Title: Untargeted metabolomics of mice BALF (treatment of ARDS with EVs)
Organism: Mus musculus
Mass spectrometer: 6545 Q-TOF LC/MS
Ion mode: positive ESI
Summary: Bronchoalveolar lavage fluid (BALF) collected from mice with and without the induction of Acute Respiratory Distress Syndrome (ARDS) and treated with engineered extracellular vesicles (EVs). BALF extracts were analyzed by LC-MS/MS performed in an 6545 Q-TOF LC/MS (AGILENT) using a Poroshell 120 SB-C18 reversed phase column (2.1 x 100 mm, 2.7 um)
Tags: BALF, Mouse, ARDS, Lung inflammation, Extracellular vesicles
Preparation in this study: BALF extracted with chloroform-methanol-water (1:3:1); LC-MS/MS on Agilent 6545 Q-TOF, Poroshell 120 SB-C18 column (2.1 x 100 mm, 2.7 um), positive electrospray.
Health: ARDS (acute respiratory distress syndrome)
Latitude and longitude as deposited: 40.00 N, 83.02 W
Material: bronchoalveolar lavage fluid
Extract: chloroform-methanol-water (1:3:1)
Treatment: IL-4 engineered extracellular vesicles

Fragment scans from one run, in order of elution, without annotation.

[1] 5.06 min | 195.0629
strong (>30%): 84.9600
medium (5-30%): 58.0625 90.9789 98.9846 107.0489 107.9566 118.9490 121.0046 130.9499 130.9657 133.0051 136.0452 150.9421 158.9520 163.0177 164.9775 176.8951 176.9296 195.0626
weak (<5%): 83.0076 116.0318 148.9569

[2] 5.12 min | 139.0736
strong (>30%): 74.9315
medium (5-30%): 75.0028 77.0187 78.9856 80.9472 82.9420 84.9586 88.9520 88.9812 89.0168 90.9927 91.0349 95.0069 95.0324 102.9398 107.0288 111.9505 121.0043
weak (<5%): 68.9429 76.9281 78.9230 96.0431

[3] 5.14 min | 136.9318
strong (>30%): 136.9323
weak (<5%): 119.0108

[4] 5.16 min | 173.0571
strong (>30%): 124.9634 136.9321 154.9745
medium (5-30%): 56.9650 70.9794 72.0438 95.0837 96.9375 96.9949 99.0461 106.9564 112.9913 115.0042 118.9219 122.9160 122.9482 122.9670 128.9417 140.9581 141.0033 171.0313 173.0597

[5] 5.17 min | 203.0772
strong (>30%): 152.9796
medium (5-30%): 80.9463 97.0146 99.0291 122.9693 126.9723 134.9417 138.9628 148.9566 159.0334 166.9541 166.9955 170.9900 203.0755
weak (<5%): 56.9654 74.9312 81.0179 112.9641 115.0055 120.9549 140.9326 155.0521

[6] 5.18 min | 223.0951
strong (>30%): 58.0645 74.9316 84.9591 96.9190 100.9892 126.9725 127.0240 172.9316 172.9566 175.0251 176.9886 186.8274 186.9690 190.9461 192.9198 192.9688 204.9044 223.0975
medium (5-30%): 125.0213 128.9617 158.9280 190.8723

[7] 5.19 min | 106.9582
strong (>30%): 74.9314 75.0019 106.9576
medium (5-30%): 59.0067 77.0161 88.9528 88.9895 89.0171 97.9568
weak (<5%): 78.9486

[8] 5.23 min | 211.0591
strong (>30%): 84.9580 171.0311 180.9902 192.8845 211.0580
medium (5-30%): 115.0073 117.0298 147.0410 174.9291 178.9557 182.9659
weak (<5%): 193.0090

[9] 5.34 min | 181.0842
strong (>30%): 84.9571 123.0429
medium (5-30%): 106.9917 110.9917 121.0064 122.9706 134.9420 144.9284 163.0227

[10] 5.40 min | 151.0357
strong (>30%): 60.9867 86.9623 103.0147 119.0099
medium (5-30%): 73.0007 89.0002 110.9452 118.9928 132.9759 133.0267 151.0367
weak (<5%): 58.9566 68.9836 132.9496

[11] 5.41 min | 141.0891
strong (>30%): 76.9262 79.0123 84.9602 122.9448
medium (5-30%): 82.9596 83.9504 90.9028 92.9413 92.9882 96.9230 108.9753 122.9667 123.0033
weak (<5%): 96.9400

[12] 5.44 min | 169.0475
strong (>30%): 118.9209 119.0096 133.0259 136.9297
medium (5-30%): 80.9948 94.9611 101.0056 106.9440 106.9964 108.9949 111.0432 122.9527 125.0258 132.8983 150.9477 152.9497
weak (<5%): 84.9599 90.9420 123.0281

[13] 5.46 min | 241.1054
strong (>30%): 84.9606 88.9532 120.9808 128.0679 143.0430 145.0392 190.9364 204.8894 232.8652 241.1039
medium (5-30%): 86.9570 148.9554 176.9572 177.9298 181.0160 182.8803 186.8264 190.9623 208.9379 220.9873 222.9148 226.1266

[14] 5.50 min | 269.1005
strong (>30%): 181.0859 269.1019
medium (5-30%): 82.0633 84.9587 110.9741 111.0033 152.0588 192.9375 193.0159 204.8846 204.9064 207.1012 214.9404 225.0404 233.0732 250.9994
weak (<5%): 111.0218 220.8569

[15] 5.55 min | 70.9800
strong (>30%): 71.0492
medium (5-30%): 70.9800
weak (<5%): 71.0893 71.4705

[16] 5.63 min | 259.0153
strong (>30%): 54.9846 84.9588 84.9950 98.9732 139.9600 150.9691 169.0184 181.0961 191.9625 197.0126 208.9353 213.0185 226.9775
medium (5-30%): 128.0716 153.0182 160.9139 162.9063 187.0572 194.9915 204.8872 227.0929 241.0699

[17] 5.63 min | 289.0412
strong (>30%): 101.0088 127.0242 153.0001 180.9970 197.0339 199.0460
medium (5-30%): 81.0326 83.0325 84.9563 101.0589 109.0640 139.0209 140.9198 143.0156 169.0410 171.0145 178.9757 181.0350 201.0271 243.0416 256.9329 270.9101

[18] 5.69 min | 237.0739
strong (>30%): 74.9291 84.9596 148.9563 162.9499 172.9414 172.9965 176.9918 186.9764 190.9390 198.9379 202.9707 204.8840 204.9506 209.0488 218.9409
medium (5-30%): 117.9552 142.9770 168.9858 177.0171 218.8703 218.9267 219.0218

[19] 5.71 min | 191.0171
strong (>30%): 84.9605 112.9897 154.9678 172.9818 174.9086
medium (5-30%): 85.0076 113.0076 116.9453 121.0638 121.9633 122.9492 123.9068 128.9413 130.0612 131.1615 133.0325 136.9301 144.9921 157.0533 159.0111 172.9324 173.0009

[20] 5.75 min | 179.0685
strong (>30%): 74.9276 77.9727 84.9591 102.9988 116.9084 131.0066 132.9018 132.9908 146.9598 147.0032 147.0407 160.9407 161.0186
medium (5-30%): 88.9504 116.9902 117.0265 118.9196 119.0353 134.8983 134.9952 148.9670 160.9801

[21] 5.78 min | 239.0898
strong (>30%): 84.9608 143.0452 181.9082 182.9428 206.9586 239.0860
medium (5-30%): 89.0578 119.0055 132.8994 133.0823 144.8950 149.0238 162.9381 170.9397 175.9520 176.9096 179.0529 182.9688 192.9588 206.9216 213.8747 221.0061

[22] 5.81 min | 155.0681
strong (>30%): 76.9975 90.9029 95.0087 136.9321
medium (5-30%): 53.0368 64.9979 74.9329 75.0022 84.9596 90.9736 92.9908 94.9581 105.0016 106.9543 106.9658 107.0301 108.9847 118.9201 119.0109 123.0015 124.9600 146.9139

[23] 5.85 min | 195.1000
strong (>30%): 84.9603
medium (5-30%): 121.0087 136.0429 148.9578 150.8701 168.9165 176.9843 177.0309 195.0979
weak (<5%): 68.9790 74.9284 116.9744 130.9061 130.9672 134.9961 162.9562 166.9535

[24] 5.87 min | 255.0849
strong (>30%): 190.9111 255.0833
medium (5-30%): 85.9614 136.9303 138.0667 151.0342 164.9467 172.8450 177.9190 190.9386 195.0523 204.8893 206.9164 209.0781 211.1233 218.9381 227.8954 236.9282 236.9546
weak (<5%): 80.9587 84.9574 177.9900

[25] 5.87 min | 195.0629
strong (>30%): 84.9601 195.0631
medium (5-30%): 109.9591 115.9624 118.9123 119.0116 121.0074 127.0152 130.9674 130.9897 144.9418 145.0267 147.0203 148.9594 164.9200 177.0128 177.0300
weak (<5%): 174.9739 176.9283

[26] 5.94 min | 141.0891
strong (>30%): 76.9281 90.9793 111.0770
medium (5-30%): 64.9557 75.0003 79.0123 82.9343 108.9235 122.9484 126.9836 126.9953
weak (<5%): 122.9688

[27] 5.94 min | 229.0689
strong (>30%): 180.9903 210.9427 229.0681
medium (5-30%): 69.0443 116.0646 136.9221 138.9097 152.9587 152.9818 156.9714 169.0146 192.9958 197.1635 211.0044
weak (<5%): 84.9624 197.2175

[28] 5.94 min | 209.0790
strong (>30%): 114.9147 116.9422 122.0514 148.9646 156.9589 160.9142 168.9207 172.9339 209.0797
medium (5-30%): 69.0658 114.9254 130.9855 134.8777 146.9573 176.9241 186.2048 191.1548
weak (<5%): 69.0788 168.9775

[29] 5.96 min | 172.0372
strong (>30%): 172.0369
medium (5-30%): 115.0044 125.9876 140.9789 153.9764 155.8883 155.9164 155.9977 162.9499
weak (<5%): 108.9512 155.9698

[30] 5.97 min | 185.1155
strong (>30%): 120.9607 122.9689 136.9843 152.9806 166.9948 185.1159
medium (5-30%): 84.9599 104.9565 111.0080 121.0133 123.0093 134.9084 135.0182 140.9495 170.9868 180.9037
weak (<5%): 123.9629 149.9282
